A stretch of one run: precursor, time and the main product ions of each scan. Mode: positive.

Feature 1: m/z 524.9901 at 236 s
m/z 80.055   72 | 87.045   175 | 89.060   999 | 102.068   103 | 117.093   51 | 124.081   159 | 131.069   56 | 133.087   695 | 134.089   53 | 144.072   143 | 146.094   94 | 155.100   270 | 166.091   146 | 177.113   533 | 188.101   151 | 199.127   208 | 210.112   79 | 221.139   321 | 232.129   59 | 243.150   67 | 265.168   110 | 270.835   62 | 271.178   62 | 292.844   50 | 295.688   73 | 353.214   47 | 397.243   49 | 518.959   59.

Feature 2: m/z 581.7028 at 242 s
m/z 80.057   104 | 87.046   121 | 89.060   999 | 102.065   154 | 124.080   238 | 133.085   799 | 155.099   346 | 166.089   193 | 177.110   508 | 186.124   121 | 188.101   183 | 199.128   292 | 221.139   387 | 232.136   80 | 243.151   147 | 256.164   103 | 259.142   84 | 263.158   87 | 265.163   200 | 276.151   101 | 295.689   77 | 309.189   106 | 327.127   92 | 576.033   144 | 576.358   135 | 577.045   75 | 577.680   163 | 578.013   96.

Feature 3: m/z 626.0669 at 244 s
m/z 89.060   55 | 124.081   42 | 133.088   110 | 177.110   45 | 212.917   29 | 227.923   25 | 244.922   24 | 245.938   79 | 246.920   31 | 247.931   55 | 274.931   28 | 287.950   37 | 289.943   26 | 290.926   32 | 311.950   30 | 329.957   27 | 331.954   53 | 351.961   31 | 393.971   35 | 455.989   31 | 476.989   27 | 540.004   45 | 541.016   40 | 620.048   35 | 622.030   279 | 623.032   999 | 624.033   178 | 626.061   31.

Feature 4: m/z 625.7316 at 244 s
m/z 89.061   42 | 133.086   64 | 177.111   55 | 210.919   26 | 212.914   37 | 243.941   28 | 245.937   82 | 246.923   45 | 248.915   32 | 267.943   40 | 269.936   42 | 287.950   32 | 289.945   40 | 309.950   29 | 311.948   33 | 331.954   48 | 351.958   37 | 393.972   75 | 413.977   40 | 455.986   31 | 475.993   41 | 477.991   46 | 540.005   86 | 541.008   30 | 558.015   53 | 622.029   999 | 623.033   574 | 624.035   104.

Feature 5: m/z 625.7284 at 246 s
m/z 89.060   31 | 133.086   49 | 212.918   26 | 228.907   32 | 229.921   26 | 245.939   71 | 246.921   47 | 267.942   26 | 269.937   43 | 274.933   45 | 287.947   34 | 288.930   28 | 289.944   60 | 290.929   30 | 331.955   68 | 349.963   29 | 351.957   32 | 393.970   57 | 413.976   36 | 415.967   32 | 455.990   26 | 475.992   64 | 477.991   50 | 540.006   122 | 558.016   63 | 622.029   999 | 623.032   481 | 624.034   86.

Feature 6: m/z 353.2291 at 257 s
m/z 107.084   55 | 134.922   60 | 145.101   87 | 154.126   63 | 156.015   87 | 157.087   55 | 179.163   76 | 214.151   52 | 246.062   73 | 250.163   52 | 255.108   52 | 255.220   50 | 287.118   50 | 291.149   71 | 293.142   71 | 295.120   66 | 295.147   110 | 307.123   84 | 335.121   81 | 335.214   63 | 335.247   63 | 335.277   55 | 337.000   60 | 337.256   58 | 351.107   71 | 351.213   110 | 351.264   131 | 353.232   999.

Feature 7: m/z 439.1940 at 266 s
m/z 120.080   78 | 123.079   110 | 152.973   76 | 161.129   69 | 165.097   76 | 180.085   60 | 213.167   73 | 214.748   67 | 228.091   57 | 229.174   67 | 237.166   64 | 251.199   60 | 259.123   57 | 260.195   96 | 264.929   60 | 283.199   78 | 322.184   64 | 331.227   69 | 338.229   64 | 378.166   108 | 379.177   175 | 381.190   69 | 401.218   73 | 404.275   62 | 417.993   73 | 437.186   85 | 437.330   113 | 439.192   999.

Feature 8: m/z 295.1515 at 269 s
m/z 82.073   54 | 85.064   75 | 95.086   111 | 96.091   52 | 121.102   52 | 123.123   92 | 133.101   50 | 135.121   98 | 136.116   56 | 151.119   59 | 153.130   94 | 161.135   63 | 175.095   63 | 193.085   48 | 219.141   56 | 235.125   132 | 278.221   50 | 293.134   54 | 295.154   999.

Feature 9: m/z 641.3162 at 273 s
m/z 89.060   317 | 113.064   107 | 133.087   163 | 169.105   110 | 190.125   238 | 216.107   99 | 242.138   110 | 258.125   99 | 273.167   99 | 285.129   136 | 301.156   543 | 302.155   177 | 303.125   139 | 328.145   122 | 331.702   102 | 340.140   113 | 354.877   105 | 356.246   136 | 357.202   136 | 379.180   131 | 429.151   102 | 431.184   157 | 502.976   119 | 505.251   145 | 507.713   139 | 516.232   999 | 517.239   273 | 527.346   99.

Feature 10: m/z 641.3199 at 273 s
m/z 115.074   76 | 175.108   110 | 177.078   81 | 177.111   118 | 179.034   103 | 182.082   81 | 202.116   86 | 211.168   81 | 229.131   86 | 270.137   96 | 301.155   466 | 302.154   157 | 303.137   211 | 330.165   137 | 383.184   83 | 387.019   81 | 412.921   93 | 425.090   101 | 429.165   248 | 430.166   223 | 431.183   339 | 432.188   83 | 439.251   86 | 469.230   88 | 498.228   118 | 516.233   999 | 517.236   297 | 577.673   79.

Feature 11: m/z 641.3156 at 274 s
m/z 163.086   110 | 213.100   132 | 218.966   103 | 221.136   93 | 227.162   126 | 236.156   145 | 243.140   103 | 257.129   110 | 277.138   145 | 301.155   490 | 302.156   148 | 310.946   116 | 329.153   129 | 341.114   119 | 379.655   116 | 396.191   110 | 397.183   100 | 429.161   203 | 430.168   148 | 445.227   110 | 511.779   110 | 516.232   999 | 517.238   441 | 519.122   97 | 618.662   106 | 625.326   113 | 638.404   100 | 641.317   338.

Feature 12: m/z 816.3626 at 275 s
m/z 89.062   282 | 111.080   104 | 133.089   156 | 193.048   319 | 195.122   129 | 241.087   101 | 299.235   101 | 341.062   181 | 385.092   999 | 386.094   199 | 429.116   371 | 431.956   104 | 436.319   104 | 473.144   239 | 474.153   138 | 493.202   150 | 515.009   116 | 517.174   172 | 573.225   104 | 636.291   165 | 658.273   113 | 710.354   107 | 755.918   104 | 799.340   196 | 812.484   193 | 813.297   162 | 814.399   104 | 816.366   919.

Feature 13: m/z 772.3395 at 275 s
m/z 89.061   168 | 131.087   73 | 133.087   97 | 142.944   124 | 147.118   87 | 150.840   92 | 170.075   80 | 189.138   78 | 193.050   282 | 224.902   75 | 231.144   102 | 341.034   90 | 383.124   85 | 385.093   999 | 386.090   148 | 430.117   124 | 448.197   78 | 451.160   105 | 464.784   87 | 474.148   139 | 517.174   136 | 521.251   78 | 529.235   73 | 616.328   80 | 653.852   85 | 671.656   85 | 755.331   185 | 772.332   408.

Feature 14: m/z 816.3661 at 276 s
m/z 89.061   70 | 107.072   75 | 131.088   60 | 193.051   255 | 245.123   75 | 271.166   62 | 274.145   68 | 299.140   95 | 341.067   85 | 354.180   62 | 359.085   199 | 385.092   999 | 386.091   230 | 413.171   95 | 429.117   263 | 430.124   139 | 440.171   66 | 455.029   73 | 471.215   70 | 473.151   170 | 523.149   64 | 531.315   66 | 561.180   75 | 574.375   66 | 725.310   68 | 799.355   95 | 813.305   77 | 816.373   487.

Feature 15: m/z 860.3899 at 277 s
m/z 87.045   169 | 133.088   81 | 159.120   81 | 177.099   166 | 193.050   235 | 194.055   93 | 199.055   91 | 215.032   81 | 237.084   146 | 282.113   88 | 297.043   124 | 325.130   86 | 341.070   98 | 356.807   88 | 359.017   108 | 385.094   818 | 386.096   207 | 429.119   338 | 430.122   197 | 473.145   194 | 518.308   81 | 592.854   81 | 713.759   91 | 767.326   101 | 793.140   91 | 825.404   86 | 844.398   121 | 860.390   999.

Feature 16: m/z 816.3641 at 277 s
m/z 81.071   131 | 87.046   82 | 89.060   349 | 169.104   106 | 177.110   131 | 193.050   401 | 219.060   143 | 277.143   85 | 296.223   106 | 313.070   88 | 339.879   91 | 341.062   273 | 385.095   999 | 386.097   203 | 401.240   109 | 429.114   364 | 437.193   82 | 449.755   85 | 455.160   164 | 473.138   146 | 603.306   115 | 649.340   82 | 691.165   91 | 799.364   121 | 813.001   85 | 813.303   128 | 814.302   167 | 816.369   389.

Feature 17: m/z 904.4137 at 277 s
m/z 85.063   99 | 87.046   136 | 121.102   105 | 129.073   160 | 133.086   126 | 135.005   99 | 152.111   116 | 191.069   102 | 193.053   391 | 194.052   163 | 288.123   95 | 298.084   99 | 360.070   126 | 385.088   999 | 386.082   146 | 429.117   771 | 430.120   122 | 435.187   109 | 468.225   102 | 503.064   99 | 539.240   122 | 575.329   112 | 736.428   126 | 774.976   184 | 780.328   109 | 803.488   105 | 888.381   211 | 904.427   380.

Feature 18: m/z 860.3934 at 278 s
m/z 80.057   94 | 122.104   88 | 124.070   94 | 133.081   97 | 134.090   146 | 137.080   83 | 177.111   182 | 181.098   132 | 193.014   86 | 193.050   306 | 194.053   94 | 237.083   157 | 289.941   116 | 341.071   201 | 373.138   88 | 376.183   97 | 385.092   999 | 386.091   270 | 387.090   138 | 429.118   207 | 458.252   124 | 466.977   83 | 473.146   182 | 719.308   97 | 735.452   97 | 775.339   88 | 843.378   94 | 860.391   309.

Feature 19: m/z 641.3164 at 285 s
m/z 80.056   114 | 81.068   108 | 133.085   193 | 215.133   137 | 226.072   111 | 285.123   131 | 301.158   336 | 302.166   225 | 303.149   170 | 328.141   206 | 329.150   333 | 349.205   114 | 401.164   121 | 402.176   229 | 411.149   140 | 413.176   114 | 421.135   118 | 429.110   163 | 429.161   215 | 430.172   140 | 431.185   232 | 498.225   124 | 516.236   999 | 517.242   153 | 565.265   127 | 629.810   131 | 639.308   290 | 641.317   741.

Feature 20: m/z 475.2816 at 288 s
m/z 116.954   378 | 133.065   439 | 143.105   469 | 147.121   484 | 165.093   393 | 173.135   999 | 183.115   393 | 184.116   378 | 187.134   439 | 189.107   560 | 195.139   575 | 197.126   409 | 198.941   545 | 218.017   409 | 229.118   484 | 233.158   636 | 253.136   378 | 257.184   469 | 260.127   424 | 335.164   484 | 336.211   666 | 339.177   560 | 353.185   454 | 359.193   409 | 379.200   439 | 399.123   409 | 399.209   833 | 429.143   575.

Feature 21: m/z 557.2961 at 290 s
m/z 99.079   54 | 117.090   360 | 131.070   129 | 133.086   206 | 135.077   57 | 143.100   52 | 145.103   65 | 154.127   49 | 175.135   350 | 177.115   82 | 178.122   54 | 192.167   54 | 207.979   56 | 233.174   387 | 259.184   51 | 291.216   98 | 292.237   75 | 316.168   49 | 325.167   54 | 367.262   72 | 407.310   93 | 457.275   62 | 518.320   56 | 526.833   70 | 541.398   999 | 542.402   416 | 555.318   56 | 555.646   77.

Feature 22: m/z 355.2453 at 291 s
m/z 95.085   59 | 121.051   41 | 125.099   59 | 133.068   71 | 147.084   77 | 151.114   53 | 163.114   65 | 171.010   59 | 177.120   73 | 186.093   49 | 202.957   45 | 210.010   53 | 214.094   37 | 230.146   49 | 253.190   57 | 257.021   61 | 272.168   51 | 274.048   55 | 279.112   49 | 283.123   65 | 306.249   33 | 313.156   35 | 320.232   87 | 337.170   39 | 339.235   39 | 339.334   67 | 353.234   45 | 355.248   999.

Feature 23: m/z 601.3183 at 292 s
m/z 87.042   71 | 96.058   69 | 119.085   84 | 133.083   71 | 134.088   91 | 143.083   91 | 175.102   86 | 190.125   93 | 195.141   69 | 197.093   64 | 244.125   98 | 256.187   79 | 265.164   66 | 327.161   76 | 330.114   86 | 353.175   84 | 361.762   81 | 384.156   71 | 385.097   74 | 401.337   69 | 452.154   66 | 527.254   79 | 534.303   84 | 541.410   71 | 583.221   71 | 593.057   91 | 599.260   140 | 601.318   999.

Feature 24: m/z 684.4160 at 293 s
m/z 133.088   107 | 164.156   95 | 177.113   132 | 188.052   95 | 197.118   230 | 199.120   90 | 215.126   999 | 251.160   87 | 257.172   87 | 259.154   213 | 266.157   87 | 275.109   79 | 276.127   79 | 276.176   126 | 297.715   118 | 323.129   87 | 325.169   107 | 338.817   79 | 342.705   115 | 355.250   379 | 356.257   95 | 603.423   121 | 632.084   135 | 645.365   107 | 649.337   98 | 681.428   90 | 682.434   93 | 684.419   547.

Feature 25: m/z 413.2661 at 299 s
m/z 133.102   29 | 155.009   29 | 160.121   35 | 161.097   31 | 163.112   30 | 167.075   29 | 169.095   45 | 175.114   40 | 177.129   30 | 179.154   35 | 193.121   55 | 201.136   41 | 207.172   46 | 219.205   35 | 231.170   42 | 237.105   35 | 255.109   36 | 257.228   42 | 295.224   54 | 336.090   29 | 338.992   34 | 339.293   42 | 370.220   35 | 381.023   30 | 389.235   41 | 398.339   69 | 411.206   57 | 413.264   999.

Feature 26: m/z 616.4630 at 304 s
m/z 167.939   302 | 175.135   417 | 186.963   214 | 204.973   260 | 227.925   260 | 228.910   505 | 233.175   314 | 241.947   287 | 243.940   291 | 245.936   785 | 246.922   999 | 247.934   329 | 269.935   498 | 272.938   256 | 274.933   329 | 287.951   341 | 289.940   436 | 290.927   226 | 321.151   539 | 331.950   264 | 351.954   214 | 373.962   276 | 391.971   352 | 393.973   425 | 475.998   383 | 540.006   268 | 614.288   222 | 616.466   731.

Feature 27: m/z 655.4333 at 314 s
m/z 98.984   197 | 145.101   79 | 147.119   107 | 148.117   34 | 211.147   79 | 225.166   38 | 243.147   37 | 307.243   111 | 309.260   165 | 317.225   46 | 321.158   33 | 325.252   428 | 326.255   240 | 335.237   100 | 336.241   34 | 337.256   47 | 343.124   58 | 353.243   230 | 354.252   84 | 355.262   134 | 371.258   999 | 372.263   237 | 373.270   164 | 389.267   453 | 390.271   147 | 391.284   240 | 653.275   57 | 655.432   171.

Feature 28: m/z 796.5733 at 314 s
m/z 145.103   20 | 147.123   27 | 165.126   27 | 187.150   22 | 199.145   23 | 309.258   49 | 310.263   32 | 325.251   115 | 335.237   52 | 353.250   65 | 354.254   32 | 355.264   70 | 371.259   420 | 372.262   98 | 373.272   87 | 389.270   300 | 390.268   99 | 391.283   116 | 392.290   41 | 406.295   491 | 407.295   147 | 408.315   58 | 409.320   27 | 411.250   999 | 412.250   171 | 413.267   148.

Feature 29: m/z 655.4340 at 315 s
m/z 89.060   32 | 98.985   76 | 145.104   58 | 147.114   67 | 161.131   45 | 171.115   40 | 175.148   30 | 185.129   40 | 197.131   72 | 199.147   58 | 213.164   83 | 231.174   38 | 307.243   76 | 325.252   561 | 326.255   163 | 327.261   32 | 335.234   130 | 343.129   87 | 353.247   313 | 354.248   36 | 371.258   999 | 372.261   312 | 373.263   54 | 389.269   626 | 390.268   175 | 391.280   80 | 593.249   33 | 655.437   159.

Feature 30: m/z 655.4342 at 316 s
m/z 98.985   141 | 147.118   73 | 149.131   47 | 157.103   38 | 165.129   49 | 179.080   33 | 185.130   30 | 197.135   38 | 200.150   33 | 225.143   32 | 301.218   32 | 307.248   40 | 321.158   31 | 325.253   333 | 326.256   98 | 335.238   58 | 343.133   57 | 353.247   256 | 357.147   63 | 371.258   999 | 372.262   177 | 373.259   31 | 389.267   475 | 390.274   153 | 391.283   30 | 593.254   33 | 653.281   63 | 655.430   160.

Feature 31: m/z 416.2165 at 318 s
m/z 79.055   24 | 85.027   21 | 87.044   41 | 99.042   28 | 107.084   45 | 119.085   999 | 120.086   118 | 123.116   22 | 127.041   21 | 133.062   24 | 133.102   22 | 133.122   23 | 134.106   33 | 135.081   91 | 136.085   81 | 147.067   22 | 159.116   28 | 161.128   46 | 175.151   22 | 193.167   26 | 221.153   170 | 239.167   25 | 281.141   41 | 305.210   25 | 357.149   22 | 373.142   31 | 388.880   25 | 391.154   23.

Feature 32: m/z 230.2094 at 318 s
m/z 81.068   84 | 90.054   67 | 147.119   37 | 154.935   52 | 183.118   65 | 184.198   43 | 185.206   67 | 187.230   71 | 195.039   63 | 202.216   521 | 203.218   78 | 211.133   54 | 212.175   56 | 212.201   379 | 224.068   35 | 230.212   999.

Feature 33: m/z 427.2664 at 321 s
m/z 81.071   30 | 85.065   35 | 98.978   31 | 119.013   48 | 133.086   44 | 163.117   37 | 165.091   41 | 191.021   31 | 198.055   27 | 216.069   57 | 246.157   34 | 254.250   65 | 267.230   34 | 285.244   999 | 286.246   169 | 323.190   27 | 334.225   50 | 345.177   42 | 355.263   34 | 362.258   30 | 366.203   59 | 367.236   31 | 391.290   34 | 405.164   54 | 408.252   181 | 409.263   82 | 425.197   48 | 425.346   30.

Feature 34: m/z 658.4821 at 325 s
m/z 87.045   147 | 117.090   999 | 118.100   104 | 129.073   124 | 133.083   104 | 144.105   134 | 175.135   304 | 177.112   170 | 185.153   163 | 199.141   199 | 208.993   98 | 233.178   313 | 286.899   98 | 291.216   284 | 315.197   104 | 330.208   281 | 331.209   134 | 341.135   101 | 344.221   127 | 353.169   101 | 390.274   104 | 437.250   108 | 460.250   111 | 541.386   114 | 597.277   104 | 617.036   124 | 655.291   111 | 658.482   173.

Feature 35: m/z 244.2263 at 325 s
m/z 143.060   70 | 184.203   67 | 202.217   99 | 225.161   61 | 226.217   256 | 227.202   171 | 242.277   46 | 244.229   999.

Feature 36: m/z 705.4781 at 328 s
m/z 89.056   47 | 149.132   44 | 163.152   51 | 175.116   51 | 181.120   52 | 187.119   48 | 189.169   68 | 221.138   59 | 225.164   57 | 227.176   44 | 247.178   55 | 261.187   56 | 313.214   57 | 335.170   80 | 339.263   91 | 349.184   72 | 350.994   52 | 351.123   90 | 355.266   57 | 356.270   136 | 357.154   77 | 357.281   999 | 358.284   262 | 359.291   55 | 371.172   45 | 373.278   103 | 375.292   85 | 530.223   49.

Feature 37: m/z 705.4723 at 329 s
m/z 121.102   40 | 142.101   50 | 147.111   95 | 161.141   38 | 177.088   42 | 182.201   40 | 185.020   38 | 197.128   49 | 215.180   47 | 221.154   68 | 241.955   39 | 337.253   106 | 339.274   116 | 351.288   42 | 355.261   271 | 356.244   38 | 356.260   39 | 357.144   40 | 357.204   52 | 357.279   999 | 358.176   42 | 358.282   222 | 373.134   40 | 373.269   222 | 374.270   62 | 375.287   85 | 698.390   44 | 702.972   52.

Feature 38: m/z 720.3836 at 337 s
m/z 89.063   172 | 91.056   155 | 119.084   137 | 129.071   209 | 157.097   244 | 169.100   148 | 171.115   165 | 183.115   446 | 199.130   148 | 225.140   199 | 225.164   999 | 283.207   199 | 284.217   182 | 343.228   367 | 371.165   213 | 401.229   148 | 403.245   199 | 405.164   233 | 419.183   182 | 523.291   258 | 583.307   189 | 599.364   151 | 642.318   196 | 643.335   508 | 646.304   192 | 665.310   161 | 712.446   141 | 720.376   384.

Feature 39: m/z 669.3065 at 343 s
m/z 86.098   81 | 133.085   97 | 133.103   70 | 157.099   92 | 165.129   79 | 199.042   74 | 210.102   61 | 227.173   140 | 331.242   74 | 335.155   68 | 344.232   119 | 348.233   63 | 429.221   83 | 430.226   61 | 481.251   72 | 489.253   169 | 489.288   92 | 549.267   142 | 607.314   146 | 609.288   448 | 636.903   72 | 660.211   65 | 664.702   72 | 667.032   63 | 667.328   711 | 667.388   77 | 667.450   90 | 669.309   999.

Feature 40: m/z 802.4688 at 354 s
m/z 131.073   80 | 132.088   62 | 164.016   71 | 175.098   100 | 177.112   82 | 178.113   66 | 189.112   59 | 195.004   100 | 247.204   73 | 313.273   220 | 314.278   75 | 393.219   91 | 408.993   73 | 415.227   103 | 418.236   60 | 419.254   59 | 433.230   368 | 434.236   162 | 462.761   66 | 463.302   85 | 472.299   64 | 476.275   999 | 477.284   155 | 637.860   73 | 746.404   71 | 785.031   71 | 791.477   66 | 791.983   62.

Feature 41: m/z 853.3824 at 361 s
m/z 99.122   71 | 119.089   76 | 133.084   98 | 133.100   105 | 145.054   68 | 159.112   89 | 171.121   91 | 177.114   66 | 177.163   105 | 227.172   87 | 254.151   89 | 321.238   78 | 351.239   87 | 411.240   69 | 439.233   199 | 493.264   137 | 494.262   121 | 553.276   110 | 700.454   71 | 733.348   84 | 754.460   73 | 793.377   98 | 796.362   85 | 797.279   66 | 849.368   100 | 849.417   98 | 851.424   96 | 853.388   999.

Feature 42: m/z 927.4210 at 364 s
m/z 89.058   72 | 128.060   58 | 131.087   65 | 145.104   55 | 178.120   58 | 252.139   52 | 261.163   71 | 305.226   64 | 385.176   94 | 505.295   91 | 507.257   55 | 567.298   78 | 579.725   77 | 627.331   71 | 688.316   58 | 747.374   81 | 748.324   55 | 808.385   57 | 826.538   107 | 827.584   55 | 848.629   55 | 865.408   80 | 867.406   68 | 870.431   58 | 923.446   62 | 924.624   55 | 925.440   653 | 927.419   999.

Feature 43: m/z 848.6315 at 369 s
m/z 87.014   125 | 89.060   187 | 117.091   267 | 118.088   146 | 119.097   153 | 157.098   132 | 161.113   215 | 173.132   215 | 175.132   198 | 178.121   163 | 197.136   198 | 233.175   132 | 241.185   125 | 247.165   184 | 247.205   257 | 251.179   173 | 294.245   163 | 351.230   253 | 407.219   132 | 411.246   139 | 613.304   163 | 673.356   163 | 727.771   142 | 799.459   125 | 832.605   170 | 839.995   212 | 845.058   177 | 848.636   999.

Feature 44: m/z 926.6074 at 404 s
m/z 89.061   80 | 133.085   303 | 147.081   103 | 149.097   103 | 149.135   87 | 157.104   99 | 175.098   113 | 177.112   146 | 219.120   65 | 223.156   86 | 229.194   74 | 247.206   294 | 275.089   90 | 291.231   189 | 335.254   68 | 360.207   77 | 482.284   65 | 571.376   64 | 579.331   97 | 864.463   71 | 865.478   81 | 867.503   70 | 869.458   62 | 900.021   71 | 922.017   164 | 923.028   115 | 923.491   178 | 926.609   999.

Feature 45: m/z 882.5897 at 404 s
m/z 89.061   98 | 131.069   87 | 133.087   273 | 147.080   62 | 149.096   64 | 177.112   210 | 205.112   66 | 239.176   50 | 247.206   99 | 248.202   46 | 291.231   148 | 292.237   57 | 337.235   53 | 481.266   62 | 501.293   48 | 587.381   57 | 595.342   53 | 703.416   58 | 823.526   48 | 824.426   70 | 878.457   50 | 878.628   63 | 879.235   48 | 879.569   58 | 879.643   91 | 880.565   70 | 880.618   48 | 882.583   999.

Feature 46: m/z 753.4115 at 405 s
m/z 133.087   134 | 155.105   84 | 161.137   51 | 163.115   48 | 168.099   48 | 175.150   57 | 201.166   54 | 247.206   61 | 325.273   100 | 361.902   54 | 399.248   67 | 453.301   100 | 513.322   117 | 520.682   49 | 573.342   122 | 574.337   71 | 633.352   145 | 634.361   87 | 691.415   88 | 693.378   305 | 694.385   100 | 724.811   66 | 746.158   49 | 749.403   95 | 750.499   159 | 751.421   434 | 751.511   237 | 753.407   999.

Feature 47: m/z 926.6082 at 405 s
m/z 87.043   151 | 89.061   243 | 121.068   207 | 122.098   90 | 129.072   112 | 133.085   179 | 147.079   108 | 177.113   110 | 178.114   108 | 190.171   118 | 247.206   252 | 248.210   95 | 273.219   142 | 291.234   375 | 292.228   110 | 623.877   99 | 626.387   123 | 684.430   131 | 685.383   134 | 803.443   121 | 865.455   230 | 866.475   177 | 922.002   159 | 923.444   155 | 923.489   293 | 923.606   99 | 924.498   202 | 926.609   999.

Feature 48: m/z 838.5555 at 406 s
m/z 89.060   91 | 90.064   44 | 107.087   46 | 131.073   67 | 133.087   198 | 177.112   111 | 247.203   171 | 251.166   44 | 287.248   42 | 291.230   49 | 361.240   42 | 439.247   52 | 546.347   41 | 697.418   48 | 718.431   48 | 719.392   75 | 777.450   118 | 778.447   45 | 779.418   101 | 780.429   42 | 834.481   64 | 834.614   108 | 835.450   233 | 835.589   67 | 835.635   86 | 836.487   58 | 836.558   69 | 838.554   999.

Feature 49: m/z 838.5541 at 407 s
m/z 87.044   58 | 89.060   90 | 121.062   46 | 133.086   118 | 133.101   61 | 147.077   46 | 149.132   53 | 165.090   67 | 177.115   92 | 205.107   50 | 247.210   106 | 248.205   62 | 291.229   92 | 292.234   64 | 479.313   71 | 597.373   64 | 599.354   95 | 659.370   75 | 777.455   84 | 779.432   103 | 834.475   50 | 834.616   51 | 835.444   97 | 835.488   86 | 835.540   60 | 835.610   55 | 836.461   92 | 838.559   999.

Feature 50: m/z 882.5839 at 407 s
m/z 87.047   138 | 121.064   166 | 121.101   120 | 125.093   75 | 133.088   302 | 147.077   87 | 149.098   203 | 183.115   83 | 188.099   73 | 193.124   91 | 205.109   105 | 247.208   233 | 273.222   134 | 291.236   162 | 297.218   81 | 316.167   83 | 335.255   69 | 336.230   71 | 551.286   85 | 611.848   79 | 703.013   79 | 863.019   85 | 878.630   105 | 879.554   77 | 879.656   166 | 880.490   75 | 880.643   77 | 882.585   999.

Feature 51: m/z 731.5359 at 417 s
m/z 87.046   23 | 89.060   138 | 117.069   22 | 133.085   191 | 134.093   21 | 177.111   42 | 201.166   23 | 221.136   25 | 255.232   999 | 256.234   202 | 371.301   21 | 491.340   24 | 611.375   22 | 611.426   23 | 671.408   30 | 713.513   70 | 714.513   26 | 729.532   94 | 731.533   161.

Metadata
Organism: Homo sapiens
Acquired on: maXis
Study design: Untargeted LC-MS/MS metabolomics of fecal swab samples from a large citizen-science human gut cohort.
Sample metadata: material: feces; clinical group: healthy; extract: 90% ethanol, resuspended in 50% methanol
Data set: AmericanGut3K dataset
Tags: Fecal
Accession: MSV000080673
